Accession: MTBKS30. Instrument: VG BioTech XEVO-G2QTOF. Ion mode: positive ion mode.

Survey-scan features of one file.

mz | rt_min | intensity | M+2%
131.533 | 9.90 | 2.3e2 | -
283.255 | 9.90 | 1.7e2 | -
158.962 | 9.90 | 1.9e2 | -
128.105 | 9.90 | 1.6e2 | -
109.520 | 9.90 | 1.3e2 | -
195.995 | 9.91 | 1.5e2 | -
182.960 | 9.91 | 1.5e2 | -
283.269 | 9.91 | 1.3e2 | -
335.202 | 9.91 | 1.2e2 | -
148.057 | 9.91 | 1.2e2 | -
147.925 | 9.92 | 1.6e2 | -
267.270 | 9.92 | 1.4e2 | -
130.048 | 9.92 | 1.4e2 | -
176.952 | 9.92 | 1.2e2 | -
335.199 | 9.93 | 2.1e2 | -
142.990 | 9.93 | 1.2e2 | -
182.986 | 9.93 | 2.4e2 | -
141.956 | 9.93 | 1.2e2 | -
354.407 | 9.94 | 1.2e2 | -
281.243 | 9.94 | 2.0e2 | -
225.169 | 9.94 | 1.3e2 | -
149.930 | 9.94 | 1.6e2 | -
188.954 | 9.94 | 1.6e2 | -
154.992 | 9.94 | 1.5e2 | -
111.518 | 9.95 | 3.1e2 | -
284.907 | 9.95 | 1.9e2 | -
132.530 | 9.95 | 1.4e2 | -
128.109 | 9.96 | 1.4e2 | -
297.241 | 9.96 | 1.4e2 | -
110.520 | 9.97 | 1.3e2 | -
195.992 | 9.97 | 2.1e2 | -
140.995 | 9.98 | 2.2e2 | -
297.247 | 9.98 | 1.8e2 | -
158.117 | 9.98 | 1.1e2 | -
355.104 | 9.98 | 1.5e2 | -
165.983 | 9.99 | 2.6e2 | -
148.059 | 9.99 | 1.5e2 | -
141.958 | 9.99 | 1.2e2 | -
255.231 | 10.00 | 2.6e2 | -
143.955 | 10.00 | 1.2e2 | -
186.981 | 10.01 | 3.7e2 | -
182.984 | 10.01 | 2.8e2 | -
282.910 | 10.01 | 1.2e2 | -
182.960 | 10.01 | 1.4e2 | -
223.990 | 10.01 | 2.6e2 | -
158.961 | 10.01 | 2.2e2 | -
153.125 | 10.01 | 1.3e2 | -
255.234 | 10.02 | 3.0e2 | -
142.988 | 10.02 | 1.1e2 | -
156.990 | 10.05 | 2.3e2 | -
109.522 | 10.05 | 1.5e2 | -
132.531 | 10.05 | 1.2e2 | -
140.994 | 10.05 | 2.5e2 | -
110.522 | 10.05 | 1.9e2 | -
182.957 | 10.05 | 1.8e2 | -
449.111 | 10.05 | 1.2e2 | -
182.982 | 10.06 | 2.3e2 | -
101.072 | 10.06 | 1.3e2 | -
195.991 | 10.06 | 1.6e2 | -
190.959 | 10.06 | 1.6e2 | -
223.985 | 10.06 | 2.9e2 | -
131.533 | 10.06 | 2.9e2 | -
354.932 | 10.06 | 1.5e2 | -
104.106 | 10.06 | 1.4e2 | -
188.955 | 10.06 | 1.2e2 | -
283.263 | 10.07 | 2.7e2 | -
130.050 | 10.07 | 2.3e2 | -
297.245 | 10.07 | 1.9e2 | -
99.510 | 10.07 | 1.3e2 | -
109.520 | 10.07 | 1.3e2 | -
279.232 | 10.07 | 1.7e2 | -
256.916 | 10.07 | 1.2e2 | -
354.406 | 10.07 | 1.2e2 | -
113.016 | 10.08 | 3.6e2 | -
174.956 | 10.08 | 1.6e2 | -
182.983 | 10.08 | 1.6e2 | -
85.075 | 10.08 | 1.5e2 | -
237.221 | 10.09 | 1.4e2 | -
91.506 | 10.09 | 1.3e2 | -
279.160 | 10.09 | 2.6e2 | -
94.045 | 10.09 | 1.4e2 | -
223.993 | 10.10 | 3.0e2 | -
141.955 | 10.10 | 1.3e2 | -
113.101 | 10.10 | 1.2e2 | -
101.071 | 10.10 | 1.9e2 | -
112.518 | 10.10 | 3.2e2 | -
130.049 | 10.11 | 2.5e2 | -
154.990 | 10.12 | 2.0e2 | -
255.228 | 10.12 | 1.8e2 | -
205.087 | 10.12 | 1.2e2 | -
283.264 | 10.13 | 4.0e2 | -
223.988 | 10.13 | 2.8e2 | -
165.984 | 10.13 | 1.4e2 | -
279.236 | 10.13 | 1.3e2 | -
151.034 | 10.13 | 1.2e2 | -
188.960 | 10.14 | 2.1e2 | -
89.503 | 10.14 | 1.6e2 | -
286.906 | 10.14 | 1.4e2 | -
102.127 | 10.14 | 1.3e2 | -
91.504 | 10.14 | 2.7e2 | -
281.246 | 10.14 | 1.7e2 | -
355.095 | 10.14 | 1.3e2 | -
225.164 | 10.14 | 1.2e2 | -
128.107 | 10.15 | 1.9e2 | -
154.988 | 10.15 | 1.6e2 | -
158.118 | 10.15 | 1.3e2 | -
149.929 | 10.15 | 1.3e2 | -
282.907 | 10.15 | 1.2e2 | -
147.932 | 10.15 | 1.5e2 | -
283.259 | 10.16 | 3.5e2 | -
89.507 | 10.16 | 1.9e2 | -
284.914 | 10.16 | 1.7e2 | -
225.200 | 10.16 | 1.4e2 | -
190.963 | 10.16 | 1.2e2 | -
131.532 | 10.17 | 2.8e2 | -
154.988 | 10.18 | 1.8e2 | -
169.977 | 10.18 | 1.2e2 | -
184.135 | 10.18 | 1.1e2 | -
165.983 | 10.18 | 1.9e2 | -
141.960 | 10.18 | 1.3e2 | -
178.993 | 10.18 | 1.2e2 | -
243.883 | 10.18 | 1.2e2 | -
225.168 | 10.19 | 2.2e2 | -
101.070 | 10.19 | 1.2e2 | -
182.960 | 10.19 | 3.2e2 | -
148.063 | 10.19 | 1.6e2 | -
353.085 | 10.19 | 1.3e2 | -
182.985 | 10.20 | 3.7e2 | -
141.983 | 10.20 | 2.8e2 | -
160.093 | 10.20 | 1.4e2 | -
449.114 | 10.22 | 1.6e2 | -
156.993 | 10.23 | 2.5e2 | -
188.960 | 10.23 | 1.7e2 | -
158.985 | 10.23 | 1.2e2 | -
190.959 | 10.23 | 1.3e2 | -
165.980 | 10.24 | 1.4e2 | -
158.963 | 10.24 | 1.7e2 | -
112.517 | 10.24 | 3.8e2 | -
282.909 | 10.24 | 1.7e2 | -
449.097 | 10.25 | 1.7e2 | -
89.510 | 10.25 | 1.4e2 | -
94.045 | 10.25 | 1.3e2 | -
147.930 | 10.25 | 1.1e2 | -
128.108 | 10.25 | 1.4e2 | -
174.954 | 10.25 | 1.2e2 | -
149.024 | 10.26 | 1.6e2 | -
255.230 | 10.26 | 1.6e2 | -
165.984 | 10.26 | 1.2e2 | -
158.119 | 10.26 | 1.4e2 | -
178.995 | 10.26 | 1.1e2 | -
148.059 | 10.26 | 1.5e2 | -
195.994 | 10.27 | 2.8e2 | -
149.930 | 10.28 | 1.8e2 | -
85.077 | 10.28 | 1.6e2 | -
172.956 | 10.28 | 1.3e2 | -
267.272 | 10.28 | 1.2e2 | -
140.993 | 10.28 | 2.2e2 | -
141.959 | 10.28 | 1.5e2 | -
449.115 | 10.28 | 2.2e2 | -
163.040 | 10.29 | 2.9e2 | -
132.530 | 10.29 | 1.3e2 | -
148.061 | 10.29 | 1.5e2 | -
143.958 | 10.29 | 1.3e2 | -
156.989 | 10.29 | 2.1e2 | -
91.505 | 10.29 | 1.9e2 | -
174.957 | 10.30 | 1.2e2 | -
281.246 | 10.30 | 2.1e2 | -
190.957 | 10.30 | 1.9e2 | -
130.047 | 10.30 | 1.6e2 | -
284.269 | 10.31 | 1.9e2 | -
195.993 | 10.31 | 2.6e2 | -
171.145 | 10.31 | 1.2e2 | -
147.933 | 10.31 | 1.5e2 | -
284.915 | 10.32 | 1.7e2 | -
188.961 | 10.32 | 1.3e2 | -
154.993 | 10.32 | 1.3e2 | -
267.272 | 10.33 | 1.2e2 | -
186.980 | 10.33 | 2.9e2 | -
99.512 | 10.33 | 1.2e2 | -
141.959 | 10.34 | 2.2e2 | -
282.912 | 10.34 | 2.1e2 | -
142.990 | 10.34 | 1.5e2 | -
182.984 | 10.34 | 2.5e2 | -
165.982 | 10.34 | 1.8e2 | -
128.106 | 10.35 | 2.6e2 | -
225.167 | 10.35 | 1.8e2 | -
148.058 | 10.35 | 1.7e2 | -
449.104 | 10.35 | 1.4e2 | -
182.963 | 10.36 | 1.7e2 | -
140.995 | 10.36 | 3.4e2 | -
279.231 | 10.36 | 2.2e2 | -
188.957 | 10.36 | 1.7e2 | -
91.506 | 10.36 | 1.3e2 | -
141.953 | 10.36 | 1.2e2 | -
321.218 | 10.37 | 1.7e2 | -
223.989 | 10.37 | 3.9e2 | -
158.116 | 10.37 | 1.5e2 | -
156.988 | 10.37 | 1.3e2 | -
182.986 | 10.40 | 4.4e2 | -
91.503 | 10.40 | 3.3e2 | -
110.521 | 10.40 | 2.4e2 | -
178.992 | 10.40 | 1.9e2 | -
282.917 | 10.40 | 1.9e2 | -
381.080 | 10.40 | 1.6e2 | -
158.962 | 10.40 | 2.1e2 | -
91.499 | 10.40 | 1.6e2 | -
131.533 | 10.40 | 2.3e2 | -
160.096 | 10.40 | 1.2e2 | -
163.038 | 10.41 | 3.9e2 | -
267.265 | 10.42 | 1.4e2 | -
284.913 | 10.42 | 2.3e2 | -
449.112 | 10.42 | 1.4e2 | -
130.049 | 10.42 | 2.0e2 | -
101.069 | 10.42 | 1.3e2 | -
109.520 | 10.42 | 1.1e2 | -
195.991 | 10.43 | 1.8e2 | -
313.274 | 10.43 | 1.2e2 | -
182.985 | 10.43 | 3.1e2 | -
149.930 | 10.43 | 1.6e2 | -
284.270 | 10.43 | 1.6e2 | -
220.540 | 10.44 | 1.2e2 | -
109.021 | 10.44 | 1.2e2 | -
141.983 | 10.44 | 3.2e2 | -
351.294 | 10.44 | 1.6e2 | -
147.928 | 10.45 | 1.5e2 | -
113.100 | 10.45 | 1.4e2 | -
190.954 | 10.45 | 1.6e2 | -
223.986 | 10.46 | 3.6e2 | -
279.232 | 10.46 | 1.3e2 | -
132.533 | 10.46 | 1.6e2 | -
439.191 | 10.46 | 1.2e2 | -
165.983 | 10.46 | 1.8e2 | -
112.518 | 10.47 | 3.3e2 | -
297.237 | 10.47 | 1.7e2 | -
113.016 | 10.47 | 3.7e2 | -
173.134 | 10.48 | 3.3e2 | -
130.053 | 10.48 | 1.8e2 | -
163.039 | 10.48 | 3.6e2 | -
182.961 | 10.48 | 2.8e2 | -
255.233 | 10.48 | 1.7e2 | -
182.991 | 10.48 | 1.2e2 | -
171.147 | 10.48 | 1.2e2 | -
156.991 | 10.48 | 1.9e2 | -
449.104 | 10.48 | 1.6e2 | -
111.519 | 10.49 | 3.5e2 | -
256.214 | 10.49 | 1.4e2 | -
301.221 | 10.49 | 2.0e2 | -
282.906 | 10.49 | 1.9e2 | -
109.022 | 10.49 | 1.3e2 | -
286.910 | 10.50 | 1.6e2 | -
355.102 | 10.50 | 1.5e2 | -
114.015 | 10.50 | 1.3e2 | -
182.982 | 10.51 | 3.1e2 | -
284.908 | 10.51 | 2.4e2 | -
241.888 | 10.51 | 2.0e2 | -
156.989 | 10.51 | 1.8e2 | -
224.986 | 10.51 | 1.4e2 | -
160.024 | 10.51 | 1.2e2 | -
142.991 | 10.51 | 1.5e2 | -
301.215 | 10.51 | 2.8e2 | -
130.045 | 10.52 | 2.2e2 | -
178.989 | 10.52 | 1.4e2 | -
148.056 | 10.52 | 1.3e2 | -
98.510 | 10.52 | 1.3e2 | -
113.963 | 10.53 | 1.6e2 | -
126.971 | 10.53 | 1.1e2 | -
224.163 | 10.53 | 2.0e2 | -
91.503 | 10.53 | 2.3e2 | -
154.987 | 10.53 | 2.1e2 | -
147.931 | 10.53 | 1.6e2 | -
89.502 | 10.54 | 1.5e2 | -
91.005 | 10.54 | 1.5e2 | -
186.957 | 10.57 | 1.5e2 | -
353.085 | 10.58 | 1.9e2 | -
449.113 | 10.58 | 1.5e2 | -
190.955 | 10.58 | 1.6e2 | -
167.999 | 10.58 | 1.3e2 | -
158.962 | 10.58 | 2.7e2 | -
109.519 | 10.58 | 1.6e2 | -
282.910 | 10.59 | 2.2e2 | -
154.989 | 10.60 | 3.1e2 | -
225.170 | 10.60 | 1.3e2 | -
109.024 | 10.60 | 1.2e2 | -
114.016 | 10.60 | 1.6e2 | -
188.958 | 10.61 | 2.2e2 | -
85.075 | 10.61 | 1.7e2 | -
91.506 | 10.61 | 1.7e2 | -
255.234 | 10.61 | 1.7e2 | -
101.071 | 10.61 | 1.5e2 | -
141.958 | 10.62 | 2.0e2 | -
110.521 | 10.62 | 1.9e2 | -
224.990 | 10.62 | 1.3e2 | -
284.911 | 10.62 | 3.5e2 | -
255.229 | 10.62 | 1.5e2 | -
195.990 | 10.63 | 2.0e2 | -
190.957 | 10.63 | 1.6e2 | -
223.995 | 10.63 | 3.3e2 | -
112.519 | 10.63 | 3.1e2 | -
147.931 | 10.63 | 1.8e2 | -
301.213 | 10.63 | 1.2e2 | -
144.982 | 10.63 | 1.2e2 | -
195.996 | 10.64 | 2.8e2 | -
109.523 | 10.64 | 1.5e2 | -
224.988 | 10.64 | 1.4e2 | -
141.954 | 10.64 | 1.5e2 | -
113.017 | 10.65 | 3.6e2 | -
265.252 | 10.65 | 1.8e2 | -
140.998 | 10.65 | 1.6e2 | -
158.958 | 10.65 | 1.8e2 | -
128.107 | 10.65 | 1.5e2 | -
241.885 | 10.65 | 1.4e2 | -
89.506 | 10.66 | 4.4e2 | -
142.990 | 10.66 | 1.6e2 | -
186.980 | 10.66 | 3.9e2 | -
297.241 | 10.66 | 1.4e2 | -
109.020 | 10.66 | 1.2e2 | -
165.982 | 10.66 | 1.9e2 | -
167.998 | 10.66 | 1.6e2 | -
91.502 | 10.67 | 2.6e2 | -
188.956 | 10.67 | 2.3e2 | -
255.228 | 10.67 | 2.2e2 | -
109.521 | 10.67 | 1.5e2 | -
174.952 | 10.67 | 1.4e2 | -
188.960 | 10.68 | 2.1e2 | -
102.128 | 10.68 | 1.4e2 | -
149.931 | 10.68 | 1.6e2 | -
190.954 | 10.68 | 1.5e2 | -
225.164 | 10.69 | 2.2e2 | -
101.069 | 10.69 | 1.7e2 | -
91.499 | 10.69 | 1.5e2 | -
109.522 | 10.69 | 1.2e2 | -
186.984 | 10.69 | 3.9e2 | -
110.519 | 10.69 | 2.5e2 | -
195.993 | 10.70 | 1.8e2 | -
225.168 | 10.70 | 1.7e2 | -
241.880 | 10.70 | 1.3e2 | -
110.522 | 10.70 | 1.3e2 | -
282.910 | 10.70 | 3.0e2 | -
156.993 | 10.70 | 2.6e2 | -
131.533 | 10.70 | 2.5e2 | -
165.983 | 10.70 | 2.2e2 | -
141.982 | 10.71 | 3.1e2 | -
284.266 | 10.71 | 1.3e2 | -
141.957 | 10.71 | 2.0e2 | -
254.913 | 10.71 | 1.2e2 | -
255.211 | 10.71 | 1.2e2 | -
128.104 | 10.71 | 1.2e2 | -
156.985 | 10.72 | 1.2e2 | -
112.518 | 10.74 | 4.2e2 | -
158.985 | 10.74 | 1.7e2 | -
351.286 | 10.74 | 1.4e2 | -
190.958 | 10.75 | 2.0e2 | -
167.998 | 10.75 | 1.4e2 | -
225.169 | 10.75 | 2.3e2 | -
91.506 | 10.75 | 2.1e2 | -
140.994 | 10.76 | 2.5e2 | -
354.406 | 10.76 | 2.0e2 | -
174.955 | 10.76 | 1.8e2 | -
195.988 | 10.76 | 1.2e2 | -
284.910 | 10.76 | 2.5e2 | -
186.978 | 10.76 | 2.3e2 | -
113.017 | 10.77 | 4.2e2 | -
186.959 | 10.77 | 1.3e2 | -
163.039 | 10.77 | 2.3e2 | -
128.105 | 10.77 | 1.8e2 | -
267.267 | 10.78 | 4.3e2 | -
195.994 | 10.79 | 1.2e2 | -
140.997 | 10.79 | 1.2e2 | -
109.020 | 10.80 | 1.4e2 | -
149.020 | 10.82 | 1.5e2 | -
171.145 | 10.82 | 1.4e2 | -
188.955 | 10.82 | 1.6e2 | -
149.931 | 10.83 | 2.0e2 | -
319.289 | 10.83 | 1.6e2 | -
279.232 | 10.84 | 3.2e2 | -
268.270 | 10.84 | 2.6e2 | -
226.181 | 10.84 | 1.5e2 | -
255.231 | 10.85 | 3.3e2 | -
163.039 | 10.85 | 2.1e2 | -
178.989 | 10.85 | 1.6e2 | -
408.371 | 10.85 | 1.4e2 | -
280.263 | 10.85 | 2.8e2 | -
245.227 | 10.85 | 1.5e2 | -
570.591 | 10.86 | 3.3e2 | -
635.402 | 10.86 | 2.3e2 | -
553.431 | 10.86 | 1.8e2 | -
165.983 | 10.86 | 1.2e2 | -
227.202 | 10.87 | 1.4e2 | -
113.016 | 10.87 | 1.4e2 | -
202.124 | 10.91 | 2.8e2 | -
89.010 | 10.91 | 2.6e2 | -
679.431 | 10.91 | 2.5e2 | -
465.383 | 10.91 | 2.3e2 | -
285.278 | 10.91 | 1.8e2 | -
373.258 | 10.91 | 1.8e2 | -
198.149 | 10.91 | 1.8e2 | -
591.406 | 10.91 | 1.2e2 | -
421.353 | 10.92 | 4.5e2 | -
113.963 | 10.92 | 4.4e2 | -
352.326 | 10.92 | 4.0e2 | -
